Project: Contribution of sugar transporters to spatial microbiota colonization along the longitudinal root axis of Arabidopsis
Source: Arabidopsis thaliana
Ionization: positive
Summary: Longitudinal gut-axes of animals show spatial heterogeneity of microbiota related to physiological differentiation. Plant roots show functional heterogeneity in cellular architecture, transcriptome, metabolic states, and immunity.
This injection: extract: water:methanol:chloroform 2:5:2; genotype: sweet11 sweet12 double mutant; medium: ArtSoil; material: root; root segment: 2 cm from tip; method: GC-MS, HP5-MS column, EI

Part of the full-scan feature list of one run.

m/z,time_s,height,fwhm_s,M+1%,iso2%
327.0,1244,5.2e3,2,-,-
401.0,1244,4.8e3,2,-,-
325.0,1244,3.6e3,2,30,-
265.0,1244,3.6e3,2,-,-
370.1,1244,3.5e3,2,-,-
279.0,1244,3.1e3,2,-,-
145.0,1244,2.5e3,3,-,-
399.0,1244,2.4e3,2,30,-
371.0,1244,2.0e3,2,-,-
269.0,1244,1.8e3,2,-,-
433.1,1244,1.8e3,2,30,-
460.9,1244,1.8e3,2,49,-
328.9,1244,1.7e3,3,36,-
248.9,1244,1.6e3,3,-,-
475.0,1244,1.6e3,2,-,-
413.1,1244,1.5e3,2,38,-
459.0,1244,1.3e3,2,43,-
265.9,1244,1.3e3,3,-,-
358.9,1244,1.2e3,2,31,-
327.9,1245,2.1e3,2,-,-
535.0,1245,1.3e3,2,49,-
403.0,1245,1.6e3,2,-,-
531.2,1245,1.2e3,2,-,-
361.1,1251,3.5e3,2,36,-
169.0,1256,2.0e3,2,-,-
315.0,1256,1.4e3,2,-,-
243.0,1256,1.1e3,3,-,-
271.0,1256,1.4e3,2,27,28
196.0,1256,1.4e3,2,-,-
361.1,1256,5.0e3,2,36,17
86.9,1260,1.2e3,9,-,-
206.1,1263,1.3e3,5,-,-
299.0,1263,1.4e3,3,30,24
254.9,1263,1.3e3,4,-,-
105.9,1263,1.2e3,29,-,-
315.0,1263,1.2e3,3,-,-
221.0,1266,3.2e3,2,26,-
295.0,1266,1.4e3,2,-,-
111.1,1267,5.3e3,2,-,-
95.1,1267,4.0e3,2,-,-
109.1,1267,2.5e3,2,-,-
157.0,1267,2.1e3,2,-,-
99.0,1267,2.1e3,2,-,-
165.0,1267,1.7e3,3,-,-
171.0,1267,1.5e3,2,-,-
93.0,1267,1.3e3,5,-,-
88.9,1267,1.3e3,10,-,-
198.0,1267,1.2e3,2,-,-
129.0,1267,5.1e3,2,-,-
97.1,1267,5.1e3,2,-,-
213.1,1267,4.8e3,2,22,-
145.1,1267,4.5e3,2,-,-
98.1,1267,3.9e3,2,-,-
132.0,1267,3.3e3,2,-,-
70.1,1267,3.0e3,2,-,-
143.0,1267,2.9e3,2,-,-
113.0,1267,2.7e3,2,-,-
112.0,1267,2.6e3,2,-,-
84.0,1267,2.5e3,2,-,-
156.1,1267,2.2e3,2,-,-
246.1,1267,2.0e3,2,-,-
229.1,1267,1.9e3,2,-,-
172.0,1267,1.8e3,2,-,-
497.4,1267,1.6e3,1,42,-
288.2,1267,1.5e3,1,28,-
231.1,1267,1.5e3,2,-,-
248.1,1267,1.4e3,2,-,-
154.9,1267,1.4e3,1,-,-
138.1,1267,1.1e3,2,-,-
340.2,1267,1.1e3,2,-,-
341.2,1267,6.7e3,2,29,-
83.1,1267,5.2e3,2,-,-
357.3,1267,4.8e3,1,34,-
247.1,1267,4.6e3,2,-,-
139.1,1267,2.9e3,2,-,-
159.0,1267,2.9e3,2,20,-
82.0,1267,2.4e3,2,-,-
123.0,1267,2.1e3,2,-,-
215.1,1267,2.0e3,2,-,-
325.2,1267,1.9e3,2,-,-
173.0,1267,1.9e3,2,-,-
170.1,1267,1.6e3,2,-,-
185.0,1267,1.6e3,2,-,-
228.0,1267,1.3e3,2,-,-
395.3,1267,1.2e3,2,-,-
257.0,1267,1.1e3,3,-,-
266.2,1267,1.6e3,2,-,-
154.1,1267,1.4e3,2,-,-
340.9,1269,1.5e3,1,-,-
97.0,1271,6.2e3,3,-,-
85.1,1271,5.0e3,3,-,-
112.1,1271,3.7e3,3,-,-
81.1,1271,3.3e3,4,-,-
84.0,1271,3.1e3,3,-,-
67.0,1271,2.7e3,5,-,-
125.1,1271,2.1e3,4,-,-
68.1,1271,1.5e3,3,-,-
140.0,1271,1.1e3,3,-,-
111.1,1272,8.4e3,3,-,-
129.0,1272,8.0e3,3,-,-
71.1,1272,6.8e3,3,-,-
83.1,1272,6.5e3,3,-,-
145.0,1272,6.0e3,2,-,-
98.1,1272,5.5e3,3,-,-
247.1,1272,5.4e3,2,28,-
159.0,1272,5.2e3,2,-,-
246.1,1272,4.6e3,1,-,-
132.0,1272,4.6e3,3,-,-
95.1,1272,4.4e3,3,-,-
70.1,1272,4.0e3,3,-,-
139.1,1272,3.9e3,2,-,-
169.1,1272,3.7e3,2,-,-
231.1,1272,3.6e3,2,-,-
82.0,1272,3.1e3,3,-,-
172.0,1272,3.0e3,2,-,-
173.0,1272,3.0e3,3,-,-
91.0,1272,2.9e3,4,-,-
228.1,1272,2.8e3,2,-,-
170.1,1272,2.4e3,2,-,-
215.1,1272,2.3e3,3,-,-
72.0,1272,1.9e3,4,-,-
138.0,1272,1.8e3,2,-,-
110.0,1272,1.6e3,4,-,-
356.2,1272,1.5e3,3,-,-
230.1,1272,1.4e3,3,-,-
232.0,1272,1.2e3,3,-,-
357.3,1272,8.2e3,3,29,10
213.1,1272,6.4e3,2,21,-
143.0,1272,4.2e3,3,-,-
113.1,1272,3.7e3,3,-,-
229.1,1272,3.5e3,3,-,-
109.1,1272,3.2e3,3,-,-
123.1,1272,2.7e3,3,-,-
325.2,1272,2.5e3,3,-,-
266.2,1272,2.4e3,3,-,-
157.0,1272,2.4e3,3,-,-
171.1,1272,2.4e3,3,-,-
210.0,1272,2.1e3,3,-,-
116.0,1272,1.5e3,4,-,-
118.0,1272,1.4e3,3,-,-
199.0,1272,1.2e3,3,-,-
160.0,1272,1.2e3,2,-,-
198.0,1272,1.2e3,3,-,-
99.1,1272,2.7e3,3,-,-
497.4,1272,2.3e3,3,46,14
154.1,1272,1.8e3,3,-,-
257.0,1272,1.2e3,5,-,-
117.0,1272,7.5e3,3,-,-
101.0,1272,1.5e3,5,-,-
249.0,1273,1.9e3,4,-,-
128.0,1273,1.3e3,3,-,-
121.0,1273,1.2e3,4,-,-
178.9,1273,1.2e3,8,-,-
156.0,1273,3.7e3,3,-,-
185.1,1273,6.9e3,2,18,13
324.3,1273,2.9e3,1,-,-
395.4,1273,2.2e3,2,36,-
137.1,1273,1.7e3,3,-,-
151.0,1273,1.4e3,4,-,-
414.3,1273,2.4e3,1,44,-
150.0,1273,1.8e3,5,-,-
155.1,1273,1.3e3,4,-,-
141.1,1273,1.2e3,4,-,-
125.2,1284,1.3e3,1,-,-
87.0,1288,1.5e3,14,-,-
266.0,1288,1.5e3,2,-,-
285.0,1288,1.1e3,3,-,-
369.1,1288,8.4e3,2,36,28
267.0,1288,8.3e3,2,26,-
327.0,1288,5.7e3,2,35,-
342.0,1288,5.1e3,2,-,-
401.0,1288,4.7e3,2,42,-
265.0,1288,3.7e3,2,-,-
325.0,1288,3.6e3,2,-,-
343.0,1288,3.4e3,2,31,-
205.0,1288,3.0e3,2,-,-
279.0,1288,2.6e3,2,-,-
416.0,1288,2.4e3,2,-,-
475.0,1288,1.7e3,2,40,-
206.1,1288,1.6e3,2,-,-
325.9,1288,1.4e3,2,-,-
505.1,1288,5.5e3,2,36,14
415.0,1288,5.0e3,2,-,-
145.0,1288,2.5e3,2,-,-
339.0,1288,2.2e3,2,-,-
399.0,1288,2.2e3,2,38,-
402.9,1288,1.9e3,2,33,-
460.9,1288,1.6e3,1,-,-
417.0,1288,1.5e3,2,-,-
577.2,1288,1.5e3,2,51,-
413.0,1288,1.3e3,2,-,-
458.9,1288,1.2e3,2,29,-
489.1,1288,1.7e3,2,48,28
156.1,1292,1.1e3,5,-,-
259.0,1297,1.1e3,2,-,-
345.0,1297,1.2e3,2,-,-
273.0,1297,1.1e3,2,-,-
243.0,1297,1.6e3,2,-,-
129.0,1298,7.3e3,2,-,-
218.1,1298,5.9e3,2,-,-
318.1,1298,5.5e3,2,-,-
289.1,1298,4.2e3,2,25,29
305.1,1298,3.9e3,2,-,-
319.1,1298,3.3e3,2,-,-
205.0,1298,3.3e3,2,-,-
230.0,1298,2.7e3,2,-,-
219.0,1298,2.6e3,2,-,-
293.1,1298,2.2e3,2,29,-
233.0,1298,2.1e3,2,25,-
206.0,1298,1.9e3,2,-,-
231.0,1298,1.9e3,2,-,-
169.0,1298,1.8e3,3,-,-
346.0,1298,1.4e3,23,-,-
320.1,1298,1.3e3,2,-,-
199.0,1298,1.2e3,2,-,-
271.0,1298,1.2e3,2,-,-
156.9,1298,1.2e3,2,-,-
433.2,1298,4.2e3,2,42,29
343.1,1298,2.3e3,3,-,-
143.0,1298,1.6e3,2,-,-
306.0,1298,1.4e3,2,-,-
344.0,1298,1.1e3,2,-,-
155.9,1308,1.4e3,16,-,-
97.1,1310,2.3e3,3,-,-
295.0,1310,1.5e3,2,32,-
111.1,1316,1.6e3,4,-,-
104.0,1316,1.4e3,6,-,-
129.0,1317,9.1e3,2,-,-
103.0,1317,7.0e3,2,-,-
189.0,1317,2.6e3,2,-,-
294.1,1317,1.4e3,2,-,-
169.0,1317,7.2e3,2,19,12
271.1,1317,6.7e3,2,27,15
243.1,1317,6.3e3,2,24,-
450.2,1317,4.1e3,2,-,-
309.1,1317,3.0e3,2,29,-
245.0,1317,2.2e3,2,-,-
229.0,1317,2.1e3,2,-,-
157.0,1317,1.9e3,2,-,-
155.0,1317,1.9e3,2,-,-
235.0,1317,1.8e3,2,-,-
203.0,1317,1.8e3,5,-,-
332.1,1317,1.6e3,7,-,-
293.1,1317,1.4e3,2,-,-
252.0,1317,1.3e3,2,-,-
241.0,1317,1.2e3,2,-,-
333.0,1317,1.2e3,5,-,-
319.1,1317,2.8e3,2,-,-
232.0,1317,2.1e3,2,-,-
451.2,1317,2.1e3,2,-,-
143.0,1317,1.9e3,3,-,-
89.0,1317,1.6e3,7,-,-
144.9,1317,1.2e3,11,-,-
320.1,1317,1.2e3,2,-,-
161.0,1319,1.7e3,4,-,-
116.0,1319,1.5e3,5,-,-
137.0,1319,1.1e3,18,-,-
291.1,1319,1.6e3,2,-,-
218.1,1320,6.9e3,2,-,-
305.1,1320,4.8e3,2,-,-
265.0,1320,4.0e3,2,-,-
319.1,1320,3.6e3,2,-,-
293.1,1320,2.7e3,2,32,-
306.1,1320,2.1e3,2,-,-
231.1,1320,2.0e3,2,-,-
162.9,1320,1.8e3,27,-,-
320.1,1320,1.6e3,2,-,-
345.1,1320,1.3e3,2,-,-
230.1,1320,5.3e3,2,-,-
318.1,1320,4.8e3,2,-,-
433.2,1320,4.4e3,2,44,26
219.0,1320,3.8e3,3,25,-
271.1,1320,2.5e3,2,-,-
190.0,1320,1.6e3,2,-,-
266.0,1320,1.4e3,3,-,-
233.0,1320,1.3e3,2,-,-
523.2,1320,1.2e3,2,42,29
344.0,1320,1.2e3,3,-,-
307.0,1320,1.6e3,3,-,-
93.0,1323,1.5e3,14,-,-
110.0,1323,1.1e3,39,-,-
266.0,1328,1.7e3,3,-,-
232.0,1328,1.6e3,4,-,-
205.1,1329,4.3e3,3,-,-
169.0,1329,4.3e3,2,-,-
243.1,1329,3.7e3,2,-,-
319.1,1329,2.3e3,4,33,-
203.0,1329,1.8e3,4,-,-
229.0,1329,1.5e3,2,-,-
157.0,1329,1.5e3,5,-,-
183.0,1329,1.5e3,4,-,-
244.0,1329,1.2e3,2,-,-
170.0,1329,1.1e3,4,-,-
129.0,1329,5.7e3,4,-,-
339.1,1329,4.1e3,2,31,-
271.1,1329,3.9e3,2,30,27
450.2,1329,3.3e3,2,44,28
206.0,1329,2.3e3,3,-,-
329.0,1329,2.1e3,27,37,-
179.0,1329,1.8e3,51,-,-
245.1,1329,1.7e3,2,-,-
285.0,1329,1.2e3,3,-,-
194.0,1329,1.1e3,7,-,-
369.1,1329,7.8e3,2,34,24
265.0,1329,4.5e3,2,-,-
343.0,1329,3.9e3,3,30,-
325.0,1329,3.1e3,2,-,-
279.0,1329,2.9e3,2,-,-
145.0,1329,2.5e3,2,-,-
248.9,1329,2.5e3,21,-,-
399.0,1329,1.9e3,2,-,-
231.0,1329,1.5e3,2,-,-
359.0,1329,1.4e3,2,-,-
325.9,1329,1.4e3,2,-,-
460.9,1329,1.3e3,2,-,-
235.0,1329,1.3e3,3,-,-
233.0,1329,1.2e3,2,-,-
323.1,1329,1.2e3,2,-,-
353.1,1329,1.2e3,2,-,-
431.1,1329,9.3e3,2,32,14
267.0,1329,8.5e3,2,26,-
415.0,1329,4.6e3,2,42,-
401.0,1329,4.2e3,2,40,-
403.0,1329,1.9e3,3,34,-
280.0,1329,1.5e3,2,-,-
417.0,1329,1.5e3,2,43,-
475.0,1329,1.3e3,2,50,-
413.1,1329,1.2e3,2,-,-
505.1,1329,3.9e3,2,37,22
87.0,1329,1.6e3,12,-,-
489.0,1329,1.4e3,2,48,-
577.1,1329,1.1e3,2,-,-
95.0,1330,2.5e3,69,-,-
125.0,1330,1.7e3,25,-,-
211.0,1330,1.3e3,6,25,-
230.0,1331,2.0e3,2,-,-
258.0,1331,1.2e3,3,-,-
315.1,1331,3.4e3,2,29,26
67.0,1332,2.2e3,50,-,-
257.0,1333,1.8e3,6,-,-
346.0,1343,1.6e3,55,-,-
183.0,1344,1.3e3,2,-,-
315.1,1344,2.1e3,2,35,-
295.1,1354,1.7e3,3,28,-
156.1,1357,1.1e3,2,-,-
63.0,1360,1.1e3,64,-,-
238.0,1360,1.7e3,4,-,-
220.0,1360,1.5e3,4,-,-
119.9,1360,1.1e3,4,-,-
179.0,1360,3.5e3,6,-,-
119.0,1361,5.4e3,2,-,-
134.0,1361,4.3e3,3,-,-
175.0,1361,1.3e3,5,-,-
156.9,1361,1.2e3,34,-,-
237.0,1361,1.7e3,4,-,-
236.0,1361,2.7e3,5,-,-
190.0,1361,1.2e3,7,-,-
219.1,1361,4.3e3,6,-,-
544.4,1362,1.5e3,4,-,-
264.0,1364,1.4e3,2,-,-
243.0,1365,1.5e3,7,-,-
361.1,1365,3.0e3,2,-,-
362.1,1365,1.8e3,2,-,-
271.0,1365,1.4e3,5,-,-
169.0,1365,2.3e3,3,-,-
61.0,1365,1.2e3,75,-,-
86.9,1372,1.5e3,35,-,-
284.9,1372,1.2e3,4,23,-
297.1,1372,2.5e3,3,-,-
370.1,1372,2.1e3,2,-,-
268.0,1372,2.1e3,3,-,-
299.0,1372,2.0e3,9,-,-
145.0,1372,1.6e3,5,-,-
371.0,1372,1.3e3,3,40,-
267.0,1373,6.2e3,4,-,-
401.0,1373,3.0e3,2,40,-
505.1,1373,2.4e3,2,42,16
279.0,1373,2.3e3,2,-,-
339.0,1373,1.5e3,2,-,-
399.0,1373,1.4e3,3,-,-
503.1,1373,7.3e3,2,51,-
369.1,1373,5.1e3,2,-,-
296.1,1373,3.5e3,2,-,-
415.0,1373,3.1e3,2,-,-
325.0,1373,2.3e3,3,34,-
206.0,1373,1.9e3,2,-,-
402.9,1373,1.5e3,5,39,-
474.9,1373,1.2e3,2,41,-
283.0,1373,6.7e3,3,24,-
328.0,1373,2.0e3,6,-,-
280.0,1373,1.2e3,2,-,-
416.0,1373,1.4e3,3,-,-
265.9,1373,1.3e3,3,-,-
156.0,1374,1.8e3,44,-,-
206.0,1378,1.2e3,4,-,-
206.0,1381,1.1e3,2,-,-
488.2,1382,4.0e3,4,-,-
319.1,1382,1.2e3,13,-,-
487.2,1383,9.6e3,4,-,-
489.1,1383,2.0e3,5,44,15
